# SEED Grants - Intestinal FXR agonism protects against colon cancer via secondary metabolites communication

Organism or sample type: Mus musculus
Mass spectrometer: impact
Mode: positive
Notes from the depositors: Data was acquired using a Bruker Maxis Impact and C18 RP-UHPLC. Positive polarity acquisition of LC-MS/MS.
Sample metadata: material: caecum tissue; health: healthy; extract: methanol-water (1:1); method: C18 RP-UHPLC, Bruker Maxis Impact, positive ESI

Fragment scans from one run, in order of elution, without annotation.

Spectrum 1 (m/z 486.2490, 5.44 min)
| m/z | rel. int. |
|---|---|
| 146.060 | 82 |
| 164.070 | 31 |
| 185.118 | 27 |
| 198.089 | 103 |
| 212.106 | 56 |
| 213.113 | 999 |
| 214.116 | 136 |
| 256.132 | 21 |
| 274.142 | 88 |

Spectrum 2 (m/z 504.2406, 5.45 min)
| m/z | rel. int. |
|---|---|
| 121.097 | 26 |
| 171.115 | 26 |
| 182.095 | 111 |
| 183.102 | 999 |
| 183.138 | 29 |
| 184.105 | 190 |
| 187.151 | 23 |
| 196.102 | 31 |
| 197.118 | 53 |
| 198.129 | 33 |
| 209.083 | 26 |
| 211.138 | 30 |
| 217.062 | 22 |
| 225.081 | 28 |
| 226.115 | 28 |
| 227.131 | 39 |
| 453.310 | 21 |
| 467.311 | 24 |

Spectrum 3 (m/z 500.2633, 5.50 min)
| m/z | rel. int. |
|---|---|
| 128.070 | 69 |
| 159.064 | 42 |
| 177.079 | 64 |
| 182.094 | 62 |
| 183.102 | 202 |
| 184.104 | 44 |
| 196.109 | 104 |
| 197.118 | 868 |
| 198.120 | 189 |
| 209.081 | 82 |
| 209.119 | 79 |
| 210.127 | 155 |
| 211.133 | 999 |
| 212.138 | 330 |
| 226.110 | 168 |
| 227.129 | 254 |
| 228.125 | 53 |
| 359.168 | 43 |
| 374.196 | 293 |
| 375.201 | 36 |
| 387.166 | 86 |
| 388.166 | 42 |
| 403.199 | 51 |
| 465.263 | 37 |
| 467.276 | 41 |
| 497.334 | 52 |
| 498.318 | 51 |
| 500.265 | 600 |

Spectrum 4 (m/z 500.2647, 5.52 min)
| m/z | rel. int. |
|---|---|
| 177.076 | 26 |
| 183.106 | 32 |
| 196.109 | 32 |
| 197.118 | 585 |
| 198.124 | 108 |
| 210.127 | 27 |
| 211.134 | 999 |
| 212.139 | 217 |
| 213.145 | 35 |
| 227.129 | 27 |
| 374.194 | 186 |
| 375.200 | 71 |
| 387.167 | 62 |
| 402.190 | 52 |
| 500.266 | 543 |

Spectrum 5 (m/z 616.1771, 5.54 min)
| m/z | rel. int. |
|---|---|
| 211.131 | 11 |
| 498.153 | 31 |
| 543.145 | 11 |
| 555.171 | 14 |
| 557.163 | 428 |
| 558.165 | 130 |
| 559.167 | 17 |
| 614.181 | 60 |
| 616.176 | 999 |

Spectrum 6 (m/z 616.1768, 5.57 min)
| m/z | rel. int. |
|---|---|
| 498.148 | 37 |
| 543.146 | 14 |
| 555.171 | 31 |
| 556.172 | 13 |
| 557.163 | 437 |
| 558.166 | 147 |
| 559.169 | 30 |
| 614.182 | 63 |
| 616.176 | 999 |

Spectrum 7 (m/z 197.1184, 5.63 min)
| m/z | rel. int. |
|---|---|
| 130.962 | 59 |
| 131.074 | 65 |
| 144.053 | 52 |
| 153.071 | 57 |
| 154.077 | 174 |
| 155.084 | 601 |
| 156.086 | 179 |
| 157.088 | 49 |
| 166.075 | 54 |
| 167.092 | 78 |
| 168.089 | 56 |
| 181.088 | 278 |
| 182.092 | 661 |
| 183.098 | 219 |
| 187.027 | 60 |
| 194.992 | 59 |
| 195.101 | 107 |
| 197.117 | 999 |

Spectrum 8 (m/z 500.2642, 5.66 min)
| m/z | rel. int. |
|---|---|
| 146.059 | 29 |
| 212.105 | 277 |
| 213.109 | 41 |
| 226.122 | 56 |
| 227.128 | 999 |
| 228.132 | 125 |
| 274.143 | 46 |
| 500.264 | 167 |

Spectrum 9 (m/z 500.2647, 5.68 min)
| m/z | rel. int. |
|---|---|
| 197.115 | 28 |
| 211.099 | 35 |
| 211.134 | 40 |
| 212.105 | 314 |
| 213.108 | 55 |
| 226.123 | 53 |
| 227.128 | 999 |
| 228.132 | 126 |
| 274.146 | 41 |
| 500.265 | 121 |

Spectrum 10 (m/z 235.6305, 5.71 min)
| m/z | rel. int. |
|---|---|
| 146.061 | 31 |
| 154.076 | 24 |
| 163.063 | 46 |
| 166.078 | 39 |
| 169.087 | 39 |
| 174.056 | 26 |
| 181.088 | 65 |
| 182.094 | 135 |
| 183.102 | 999 |
| 184.105 | 153 |
| 197.118 | 300 |
| 198.122 | 93 |

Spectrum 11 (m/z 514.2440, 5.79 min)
| m/z | rel. int. |
|---|---|
| 83.087 | 93 |
| 137.057 | 34 |
| 146.057 | 140 |
| 147.062 | 74 |
| 148.075 | 280 |
| 159.066 | 193 |
| 164.071 | 318 |
| 179.092 | 83 |
| 183.105 | 66 |
| 197.122 | 61 |
| 198.092 | 37 |
| 198.127 | 34 |
| 199.096 | 999 |
| 200.100 | 125 |
| 211.135 | 177 |
| 212.134 | 36 |
| 225.113 | 230 |
| 226.118 | 37 |
| 228.100 | 40 |
| 240.098 | 69 |
| 241.107 | 856 |
| 242.111 | 184 |
| 256.133 | 54 |
| 274.143 | 973 |
| 275.147 | 211 |
| 276.151 | 50 |
| 277.159 | 43 |
| 429.228 | 34 |

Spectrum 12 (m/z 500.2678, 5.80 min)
| m/z | rel. int. |
|---|---|
| 183.102 | 425 |
| 184.087 | 101 |
| 184.104 | 72 |
| 224.109 | 34 |
| 225.113 | 999 |
| 226.116 | 200 |
| 227.121 | 22 |

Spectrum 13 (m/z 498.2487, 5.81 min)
| m/z | rel. int. |
|---|---|
| 182.094 | 31 |
| 183.103 | 380 |
| 184.088 | 122 |
| 224.107 | 66 |
| 225.113 | 999 |
| 226.116 | 138 |

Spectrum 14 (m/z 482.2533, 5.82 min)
| m/z | rel. int. |
|---|---|
| 196.110 | 133 |
| 197.118 | 999 |
| 198.121 | 123 |
| 210.127 | 82 |
| 211.133 | 934 |
| 212.137 | 146 |
| 213.141 | 24 |
| 276.173 | 25 |
| 277.182 | 24 |
| 467.235 | 34 |
| 482.253 | 535 |

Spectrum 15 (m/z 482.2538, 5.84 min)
| m/z | rel. int. |
|---|---|
| 137.063 | 45 |
| 137.129 | 23 |
| 159.065 | 23 |
| 175.112 | 29 |
| 187.150 | 24 |
| 196.112 | 58 |
| 197.118 | 999 |
| 198.121 | 49 |
| 199.096 | 20 |
| 199.124 | 24 |
| 206.994 | 20 |
| 210.126 | 91 |
| 211.132 | 826 |
| 212.137 | 190 |
| 261.234 | 20 |
| 276.173 | 23 |
| 438.284 | 26 |
| 464.247 | 27 |
| 467.229 | 44 |
| 468.237 | 43 |
| 482.253 | 616 |

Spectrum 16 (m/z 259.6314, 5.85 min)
| m/z | rel. int. |
|---|---|
| 100.068 | 60 |
| 107.064 | 77 |
| 112.989 | 52 |
| 119.072 | 43 |
| 122.062 | 49 |
| 131.000 | 52 |
| 132.046 | 61 |
| 148.071 | 53 |
| 153.058 | 52 |
| 167.023 | 89 |
| 168.096 | 55 |
| 169.087 | 112 |
| 178.038 | 75 |
| 182.095 | 339 |
| 183.103 | 999 |
| 184.103 | 196 |
| 185.109 | 74 |
| 188.070 | 56 |
| 188.144 | 65 |
| 190.970 | 67 |
| 196.107 | 44 |
| 197.120 | 69 |
| 198.126 | 98 |
| 212.963 | 46 |
| 217.128 | 50 |
| 230.123 | 44 |
| 232.882 | 52 |
| 257.126 | 50 |

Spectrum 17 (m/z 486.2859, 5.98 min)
| m/z | rel. int. |
|---|---|
| 196.112 | 123 |
| 197.118 | 999 |
| 198.121 | 139 |
| 210.129 | 48 |
| 211.133 | 491 |
| 212.138 | 96 |
| 471.263 | 29 |
| 486.285 | 451 |

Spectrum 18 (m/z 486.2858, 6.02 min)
| m/z | rel. int. |
|---|---|
| 196.112 | 49 |
| 197.118 | 999 |
| 198.122 | 178 |
| 210.128 | 21 |
| 211.134 | 885 |
| 212.138 | 196 |
| 213.143 | 23 |
| 469.245 | 57 |
| 470.249 | 22 |
| 484.270 | 592 |

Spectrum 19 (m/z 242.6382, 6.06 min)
| m/z | rel. int. |
|---|---|
| 155.082 | 22 |
| 163.063 | 51 |
| 181.087 | 28 |
| 182.096 | 39 |
| 196.112 | 115 |
| 197.118 | 999 |
| 198.123 | 116 |
| 211.133 | 62 |
| 212.139 | 22 |

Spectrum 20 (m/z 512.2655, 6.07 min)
| m/z | rel. int. |
|---|---|
| 103.062 | 47 |
| 124.991 | 35 |
| 140.151 | 32 |
| 165.161 | 30 |
| 182.099 | 42 |
| 183.101 | 580 |
| 184.087 | 96 |
| 197.123 | 53 |
| 204.013 | 34 |
| 210.133 | 31 |
| 211.138 | 73 |
| 214.156 | 35 |
| 226.945 | 35 |
| 235.087 | 36 |
| 238.122 | 113 |
| 239.126 | 999 |
| 239.304 | 41 |
| 240.136 | 75 |
| 265.133 | 32 |
| 270.123 | 36 |
| 282.058 | 34 |
| 349.130 | 39 |
| 372.874 | 41 |
| 392.087 | 37 |
| 407.280 | 33 |
| 413.380 | 38 |
| 453.196 | 48 |
| 512.259 | 35 |

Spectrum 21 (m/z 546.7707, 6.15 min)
| m/z | rel. int. |
|---|---|
| 148.075 | 125 |
| 159.060 | 65 |
| 182.096 | 124 |
| 183.105 | 98 |
| 197.117 | 135 |
| 199.128 | 97 |
| 211.134 | 999 |
| 212.109 | 66 |
| 212.142 | 238 |
| 227.123 | 80 |
| 255.136 | 72 |
| 270.110 | 65 |
| 272.128 | 160 |
| 287.134 | 97 |
| 296.755 | 69 |
| 297.121 | 65 |
| 387.208 | 85 |
| 388.214 | 136 |
| 389.199 | 66 |
| 391.205 | 165 |
| 392.211 | 192 |
| 393.205 | 77 |
| 403.702 | 145 |
| 404.199 | 65 |
| 404.705 | 120 |
| 419.204 | 84 |
| 481.698 | 65 |
| 524.241 | 74 |

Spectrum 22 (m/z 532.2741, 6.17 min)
| m/z | rel. int. |
|---|---|
| 196.113 | 22 |
| 197.118 | 269 |
| 198.121 | 37 |
| 210.127 | 36 |
| 211.134 | 999 |
| 212.137 | 131 |
| 440.280 | 107 |
| 441.284 | 26 |
| 484.269 | 26 |
| 532.275 | 28 |

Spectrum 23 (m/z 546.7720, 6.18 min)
| m/z | rel. int. |
|---|---|
| 105.037 | 90 |
| 148.078 | 77 |
| 182.099 | 86 |
| 183.095 | 82 |
| 197.118 | 435 |
| 198.128 | 75 |
| 210.130 | 79 |
| 211.133 | 999 |
| 212.153 | 110 |
| 216.056 | 87 |
| 239.112 | 79 |
| 270.108 | 95 |
| 270.141 | 89 |
| 272.121 | 104 |
| 287.141 | 95 |
| 344.426 | 75 |
| 377.189 | 101 |
| 388.207 | 110 |
| 389.214 | 80 |
| 391.200 | 81 |
| 391.239 | 117 |
| 403.705 | 91 |
| 405.716 | 85 |
| 419.195 | 173 |
| 420.194 | 104 |
| 426.270 | 77 |
| 493.515 | 77 |
| 531.317 | 77 |

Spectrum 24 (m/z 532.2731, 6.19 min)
| m/z | rel. int. |
|---|---|
| 196.112 | 54 |
| 197.118 | 346 |
| 198.122 | 37 |
| 210.128 | 70 |
| 211.133 | 999 |
| 212.137 | 180 |
| 440.279 | 116 |
| 441.283 | 31 |
| 484.272 | 30 |
| 532.272 | 33 |

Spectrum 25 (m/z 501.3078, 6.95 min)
| m/z | rel. int. |
|---|---|
| 194.115 | 32 |
| 196.111 | 52 |
| 197.118 | 638 |
| 198.123 | 92 |
| 210.126 | 46 |
| 211.134 | 999 |
| 212.137 | 148 |
| 486.283 | 28 |
| 501.307 | 223 |

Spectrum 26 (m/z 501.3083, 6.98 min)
| m/z | rel. int. |
|---|---|
| 194.117 | 25 |
| 196.108 | 75 |
| 197.118 | 999 |
| 198.122 | 206 |
| 199.126 | 38 |
| 206.134 | 29 |
| 210.128 | 100 |
| 211.134 | 946 |
| 212.137 | 103 |
| 328.822 | 20 |
| 501.306 | 203 |

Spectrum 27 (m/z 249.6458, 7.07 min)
| m/z | rel. int. |
|---|---|
| 146.059 | 43 |
| 177.078 | 38 |
| 182.095 | 42 |
| 183.104 | 36 |
| 196.112 | 85 |
| 197.118 | 999 |
| 198.123 | 157 |
| 210.128 | 20 |
| 211.134 | 120 |
| 212.140 | 30 |

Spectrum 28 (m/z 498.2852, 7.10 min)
| m/z | rel. int. |
|---|---|
| 196.112 | 74 |
| 197.118 | 564 |
| 198.121 | 102 |
| 210.127 | 98 |
| 211.133 | 999 |
| 212.137 | 198 |
| 483.261 | 23 |
| 498.285 | 302 |

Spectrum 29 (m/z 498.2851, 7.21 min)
| m/z | rel. int. |
|---|---|
| 83.086 | 22 |
| 95.087 | 21 |
| 98.987 | 49 |
| 135.014 | 24 |
| 135.983 | 22 |
| 155.010 | 135 |
| 159.111 | 22 |
| 183.100 | 21 |
| 197.086 | 29 |
| 197.119 | 504 |
| 198.119 | 33 |
| 201.167 | 43 |
| 210.130 | 24 |
| 211.133 | 999 |
| 212.136 | 86 |
| 234.887 | 22 |
| 342.064 | 20 |
| 343.081 | 26 |
| 372.180 | 21 |
| 384.734 | 23 |
| 401.105 | 26 |
| 411.796 | 26 |
| 441.179 | 20 |
| 477.811 | 20 |
| 483.243 | 23 |
| 498.284 | 273 |

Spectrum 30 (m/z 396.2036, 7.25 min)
| m/z | rel. int. |
|---|---|
| 130.998 | 193 |
| 143.000 | 170 |
| 145.015 | 183 |
| 167.038 | 213 |
| 169.051 | 199 |
| 173.010 | 415 |
| 174.990 | 298 |
| 177.007 | 241 |
| 185.012 | 344 |
| 187.026 | 427 |
| 189.007 | 551 |
| 191.005 | 175 |
| 199.026 | 177 |
| 201.041 | 392 |
| 203.023 | 257 |
| 205.015 | 219 |
| 215.057 | 999 |
| 217.055 | 273 |
| 271.082 | 217 |
| 284.092 | 690 |
| 286.091 | 232 |
| 289.093 | 263 |
| 297.099 | 196 |
| 353.176 | 284 |
| 369.171 | 254 |
| 371.188 | 992 |
| 372.191 | 333 |
| 373.188 | 238 |

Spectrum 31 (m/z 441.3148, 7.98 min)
| m/z | rel. int. |
|---|---|
| 111.117 | 44 |
| 116.071 | 144 |
| 145.107 | 43 |
| 147.115 | 51 |
| 156.049 | 319 |
| 159.087 | 91 |
| 161.131 | 66 |
| 165.972 | 45 |
| 185.073 | 55 |
| 186.054 | 47 |
| 188.071 | 263 |
| 189.168 | 58 |
| 202.052 | 93 |
| 238.254 | 101 |
| 240.269 | 186 |
| 241.268 | 57 |
| 252.264 | 70 |
| 255.221 | 59 |
| 264.271 | 170 |
| 279.037 | 54 |
| 281.231 | 68 |
| 298.255 | 999 |
| 299.256 | 196 |
| 300.249 | 120 |
| 301.716 | 47 |
| 424.283 | 91 |
| 426.285 | 46 |
| 441.312 | 329 |

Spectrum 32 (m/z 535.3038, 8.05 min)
| m/z | rel. int. |
|---|---|
| 99.026 | 92 |
| 113.006 | 62 |
| 120.083 | 77 |
| 136.075 | 99 |
| 139.063 | 60 |
| 142.025 | 146 |
| 163.145 | 82 |
| 164.004 | 77 |
| 183.103 | 81 |
| 185.035 | 77 |
| 193.897 | 60 |
| 203.020 | 109 |
| 207.016 | 67 |
| 215.179 | 69 |
| 222.055 | 126 |
| 224.052 | 73 |
| 241.976 | 71 |
| 264.283 | 67 |
| 267.290 | 109 |
| 324.272 | 160 |
| 325.275 | 60 |
| 350.708 | 72 |
| 384.705 | 61 |
| 421.119 | 65 |
| 431.333 | 85 |
| 471.706 | 61 |
| 533.328 | 118 |
| 535.303 | 999 |

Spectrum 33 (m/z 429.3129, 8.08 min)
| m/z | rel. int. |
|---|---|
| 118.051 | 71 |
| 120.081 | 153 |
| 140.112 | 92 |
| 161.131 | 61 |
| 165.023 | 62 |
| 172.077 | 129 |
| 212.237 | 194 |
| 213.244 | 95 |
| 226.251 | 105 |
| 227.184 | 147 |
| 233.166 | 84 |
| 236.234 | 73 |
| 242.204 | 63 |
| 256.196 | 67 |
| 270.224 | 999 |
| 270.271 | 77 |
| 271.225 | 175 |
| 272.225 | 63 |
| 280.300 | 68 |
| 284.243 | 167 |
| 286.711 | 65 |
| 324.326 | 68 |
| 326.302 | 286 |
| 327.309 | 94 |
| 349.111 | 60 |
| 412.281 | 71 |
| 412.306 | 81 |
| 429.309 | 331 |

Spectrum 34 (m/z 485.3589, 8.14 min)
| m/z | rel. int. |
|---|---|
| 101.064 | 40 |
| 116.039 | 27 |
| 117.068 | 41 |
| 130.068 | 59 |
| 133.115 | 28 |
| 136.991 | 49 |
| 167.001 | 31 |
| 171.963 | 27 |
| 173.874 | 27 |
| 175.081 | 36 |
| 177.079 | 33 |
| 188.013 | 27 |
| 189.005 | 39 |
| 197.114 | 115 |
| 198.117 | 28 |
| 211.129 | 38 |
| 233.029 | 37 |
| 247.105 | 28 |
| 274.195 | 35 |
| 308.964 | 28 |
| 331.172 | 32 |
| 335.971 | 37 |
| 360.699 | 33 |
| 363.201 | 30 |
| 384.147 | 31 |
| 440.277 | 39 |
| 470.372 | 34 |
| 485.358 | 999 |

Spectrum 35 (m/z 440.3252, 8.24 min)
| m/z | rel. int. |
|---|---|
| 87.022 | 35 |
| 117.960 | 32 |
| 118.085 | 29 |
| 133.061 | 29 |
| 140.111 | 29 |
| 145.000 | 36 |
| 150.055 | 35 |
| 158.034 | 140 |
| 160.051 | 37 |
| 170.996 | 30 |
| 174.989 | 46 |
| 177.088 | 28 |
| 177.125 | 45 |
| 205.127 | 26 |
| 208.138 | 28 |
| 216.043 | 30 |
| 219.101 | 31 |
| 226.253 | 108 |
| 236.236 | 38 |
| 277.803 | 27 |
| 278.343 | 27 |
| 284.242 | 233 |
| 294.313 | 35 |
| 303.268 | 30 |
| 305.278 | 154 |
| 306.284 | 43 |
| 397.321 | 33 |
| 440.325 | 999 |

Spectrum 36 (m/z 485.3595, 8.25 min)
| m/z | rel. int. |
|---|---|
| 107.086 | 23 |
| 146.022 | 23 |
| 162.021 | 51 |
| 175.016 | 24 |
| 181.058 | 26 |
| 187.036 | 572 |
| 188.037 | 62 |
| 189.003 | 25 |
| 191.999 | 20 |
| 195.841 | 21 |
| 197.119 | 150 |
| 204.051 | 22 |
| 205.045 | 40 |
| 211.135 | 19 |
| 286.942 | 24 |
| 296.236 | 21 |
| 313.170 | 20 |
| 319.257 | 25 |
| 320.263 | 28 |
| 346.257 | 21 |
| 349.201 | 28 |
| 379.354 | 21 |
| 467.310 | 153 |
| 468.316 | 33 |
| 468.349 | 25 |
| 469.318 | 21 |
| 483.310 | 105 |
| 485.358 | 999 |

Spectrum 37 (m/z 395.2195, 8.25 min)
| m/z | rel. int. |
|---|---|
| 116.979 | 202 |
| 130.998 | 142 |
| 140.984 | 143 |
| 143.002 | 134 |
| 145.015 | 168 |
| 148.959 | 236 |
| 153.020 | 129 |
| 156.980 | 148 |
| 158.994 | 228 |
| 161.009 | 133 |
| 167.034 | 214 |
| 170.995 | 330 |
| 173.010 | 313 |
| 174.989 | 999 |
| 176.986 | 368 |
| 177.003 | 251 |
| 185.011 | 248 |
| 187.029 | 186 |
| 189.007 | 630 |
| 191.001 | 337 |
| 191.021 | 246 |
| 195.068 | 154 |
| 199.025 | 227 |
| 203.022 | 306 |
| 205.014 | 121 |
| 213.042 | 167 |
| 217.040 | 167 |
| 313.164 | 133 |

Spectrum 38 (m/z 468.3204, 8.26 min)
| m/z | rel. int. |
|---|---|
| 111.118 | 10 |
| 133.104 | 12 |
| 151.105 | 9 |
| 166.094 | 12 |
| 168.052 | 9 |
| 172.049 | 47 |
| 173.055 | 60 |
| 179.101 | 10 |
| 187.039 | 22 |
| 190.061 | 11 |
| 191.001 | 9 |
| 191.064 | 10 |
| 197.112 | 16 |
| 200.884 | 9 |
| 207.135 | 14 |
| 210.879 | 9 |
| 213.092 | 38 |
| 231.097 | 11 |
| 241.918 | 9 |
| 246.087 | 12 |
| 317.252 | 10 |
| 319.259 | 277 |
| 320.261 | 65 |
| 324.273 | 9 |
| 376.041 | 9 |
| 451.338 | 11 |
| 453.292 | 24 |
| 468.321 | 999 |

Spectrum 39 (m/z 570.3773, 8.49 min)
| m/z | rel. int. |
|---|---|
| 124.937 | 54 |
| 140.069 | 51 |
| 149.134 | 53 |
| 159.074 | 54 |
| 168.063 | 47 |
| 172.030 | 67 |
| 173.133 | 53 |
| 177.096 | 55 |
| 183.096 | 47 |
| 185.041 | 50 |
| 187.025 | 46 |
| 197.086 | 82 |
| 197.119 | 221 |
| 197.208 | 54 |
| 197.997 | 46 |
| 211.133 | 999 |
| 237.129 | 45 |
| 243.177 | 50 |
| 255.043 | 49 |
| 267.288 | 45 |
| 269.113 | 79 |
| 277.231 | 46 |
| 311.328 | 61 |
| 383.730 | 49 |
| 423.335 | 80 |
| 445.342 | 46 |
| 481.285 | 63 |
| 501.014 | 55 |

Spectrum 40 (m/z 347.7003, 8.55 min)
| m/z | rel. int. |
|---|---|
| 195.104 | 27 |
| 196.112 | 37 |
| 197.118 | 999 |
| 198.122 | 118 |
| 210.126 | 37 |
| 211.133 | 554 |
| 212.138 | 72 |
| 312.159 | 22 |

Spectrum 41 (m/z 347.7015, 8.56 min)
| m/z | rel. int. |
|---|---|
| 146.060 | 24 |
| 155.084 | 20 |
| 170.093 | 24 |
| 182.094 | 29 |
| 183.117 | 23 |
| 185.130 | 25 |
| 195.102 | 43 |
| 196.112 | 82 |
| 197.118 | 999 |
| 198.120 | 200 |
| 199.128 | 21 |
| 210.124 | 66 |
| 211.133 | 652 |
| 212.135 | 105 |
| 314.171 | 22 |
| 340.188 | 24 |

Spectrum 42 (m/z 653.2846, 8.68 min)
| m/z | rel. int. |
|---|---|
| 99.027 | 192 |
| 147.115 | 91 |
| 148.123 | 38 |
| 174.043 | 37 |
| 197.010 | 41 |
| 211.148 | 39 |
| 311.098 | 41 |
| 329.097 | 358 |
| 337.098 | 37 |
| 353.002 | 360 |
| 354.007 | 105 |
| 354.995 | 43 |
| 378.714 | 38 |
| 385.182 | 60 |
| 409.064 | 476 |
| 409.150 | 37 |
| 410.060 | 79 |
| 422.767 | 36 |
| 466.135 | 49 |
| 485.105 | 95 |
| 541.159 | 532 |
| 542.162 | 187 |
| 543.148 | 84 |
| 553.553 | 38 |
| 597.219 | 999 |
| 598.221 | 373 |
| 599.221 | 93 |
| 653.281 | 563 |

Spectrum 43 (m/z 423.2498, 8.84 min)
| m/z | rel. int. |
|---|---|
| 116.974 | 183 |
| 116.988 | 163 |
| 130.999 | 241 |
| 148.963 | 369 |
| 149.012 | 322 |
| 153.022 | 300 |
| 158.975 | 162 |
| 170.994 | 484 |
| 173.011 | 470 |
| 174.992 | 999 |
| 176.985 | 215 |
| 177.004 | 445 |
| 181.051 | 238 |
| 183.036 | 157 |
| 185.010 | 317 |
| 189.007 | 932 |
| 191.021 | 221 |
| 195.068 | 188 |
| 199.025 | 454 |
| 201.024 | 158 |
| 203.020 | 303 |
| 213.034 | 168 |
| 229.071 | 151 |
| 283.117 | 161 |
| 339.182 | 155 |
| 341.197 | 210 |
| 377.219 | 150 |
| 395.231 | 249 |

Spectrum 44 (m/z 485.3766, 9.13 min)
| m/z | rel. int. |
|---|---|
| 86.099 | 55 |
| 87.040 | 60 |
| 109.103 | 58 |
| 116.055 | 124 |
| 116.088 | 63 |
| 140.110 | 123 |
| 172.080 | 180 |
| 173.082 | 68 |
| 174.073 | 68 |
| 197.122 | 73 |
| 212.999 | 51 |
| 218.088 | 57 |
| 226.019 | 51 |
| 268.297 | 360 |
| 280.295 | 76 |
| 293.303 | 51 |
| 304.951 | 56 |
| 309.251 | 88 |
| 310.269 | 75 |
| 326.288 | 999 |
| 327.290 | 337 |
| 328.297 | 60 |
| 354.284 | 97 |
| 382.363 | 112 |
| 384.267 | 64 |
| 407.036 | 72 |
| 468.355 | 87 |
| 485.378 | 264 |

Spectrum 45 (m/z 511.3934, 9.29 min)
| m/z | rel. int. |
|---|---|
| 86.095 | 109 |
| 93.074 | 53 |
| 97.014 | 52 |
| 116.055 | 43 |
| 121.102 | 54 |
| 140.106 | 41 |
| 147.111 | 41 |
| 172.078 | 58 |
| 198.076 | 46 |
| 204.072 | 41 |
| 285.029 | 49 |
| 292.299 | 89 |
| 294.135 | 41 |
| 294.313 | 316 |
| 295.315 | 65 |
| 334.315 | 47 |
| 335.272 | 59 |
| 336.275 | 56 |
| 337.286 | 47 |
| 352.302 | 999 |
| 353.307 | 158 |
| 354.300 | 50 |
| 408.384 | 194 |
| 415.016 | 43 |
| 446.723 | 44 |
| 465.384 | 110 |
| 494.369 | 58 |
| 511.395 | 184 |

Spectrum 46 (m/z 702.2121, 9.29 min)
| m/z | rel. int. |
|---|---|
| 149.045 | 73 |
| 167.055 | 351 |
| 207.037 | 65 |
| 223.067 | 427 |
| 224.065 | 70 |
| 225.043 | 123 |
| 266.998 | 107 |
| 281.052 | 146 |
| 285.013 | 228 |
| 286.014 | 85 |
| 287.006 | 158 |
| 297.083 | 193 |
| 299.063 | 615 |
| 300.063 | 101 |
| 303.015 | 74 |
| 341.017 | 167 |
| 355.072 | 999 |
| 356.072 | 286 |
| 357.066 | 277 |
| 358.072 | 87 |
| 359.029 | 598 |
| 360.029 | 166 |
| 361.024 | 145 |
| 371.098 | 260 |
| 373.082 | 109 |
| 374.084 | 103 |
| 429.087 | 230 |
| 430.088 | 83 |

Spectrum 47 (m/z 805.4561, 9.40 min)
| m/z | rel. int. |
|---|---|
| 137.081 | 39 |
| 184.073 | 56 |
| 279.240 | 29 |
| 285.121 | 77 |
| 297.121 | 56 |
| 298.142 | 44 |
| 299.140 | 999 |
| 299.279 | 31 |
| 300.140 | 200 |
| 310.119 | 34 |
| 329.915 | 37 |
| 341.225 | 30 |
| 358.158 | 44 |
| 375.914 | 39 |
| 405.665 | 34 |
| 468.326 | 33 |
| 475.798 | 35 |
| 489.309 | 60 |
| 490.319 | 29 |
| 501.313 | 148 |
| 502.319 | 33 |
| 519.355 | 33 |
| 582.250 | 31 |
| 583.253 | 67 |
| 595.724 | 30 |
| 652.544 | 30 |
| 787.445 | 78 |
| 788.435 | 64 |

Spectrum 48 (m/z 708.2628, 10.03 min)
| m/z | rel. int. |
|---|---|
| 299.026 | 44 |
| 333.065 | 27 |
| 383.083 | 34 |
| 433.127 | 43 |
| 434.119 | 33 |
| 435.118 | 22 |
| 471.358 | 39 |
| 481.085 | 24 |
| 611.174 | 62 |
| 651.208 | 85 |
| 652.206 | 27 |
| 653.211 | 52 |
| 667.236 | 999 |
| 667.742 | 39 |
| 668.239 | 376 |
| 668.748 | 49 |
| 669.235 | 582 |
| 670.235 | 199 |
| 671.213 | 99 |
| 671.259 | 25 |
| 685.249 | 111 |
| 686.248 | 31 |
| 687.249 | 53 |
| 708.263 | 62 |

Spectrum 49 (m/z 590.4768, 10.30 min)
| m/z | rel. int. |
|---|---|
| 170.960 | 75 |
| 191.126 | 66 |
| 318.036 | 59 |
| 348.251 | 133 |
| 363.180 | 68 |
| 365.093 | 60 |
| 390.327 | 63 |
| 477.836 | 54 |
| 560.010 | 75 |
| 572.529 | 59 |
| 587.552 | 62 |
| 590.474 | 999 |

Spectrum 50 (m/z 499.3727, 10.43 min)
| m/z | rel. int. |
|---|---|
| 133.024 | 846 |
| 138.905 | 59 |
| 150.996 | 44 |
| 162.927 | 60 |
| 183.067 | 59 |
| 207.149 | 44 |
| 210.087 | 40 |
| 212.189 | 45 |
| 216.922 | 45 |
| 224.000 | 42 |
| 239.075 | 41 |
| 245.116 | 55 |
| 252.870 | 49 |
| 283.079 | 43 |
| 354.015 | 52 |
| 411.318 | 81 |
| 412.322 | 62 |
| 429.323 | 39 |
| 499.371 | 999 |

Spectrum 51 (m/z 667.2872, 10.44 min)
| m/z | rel. int. |
|---|---|
| 80.947 | 20 |
| 109.108 | 27 |
| 133.024 | 221 |
| 176.066 | 21 |
| 190.895 | 26 |
| 317.279 | 25 |
| 334.959 | 23 |
| 411.312 | 28 |
| 412.323 | 45 |
| 447.083 | 21 |
| 467.801 | 20 |
| 499.372 | 999 |
| 500.381 | 139 |
| 501.382 | 103 |
| 525.338 | 21 |
| 543.020 | 20 |
| 552.321 | 20 |
| 599.296 | 38 |
| 600.307 | 24 |
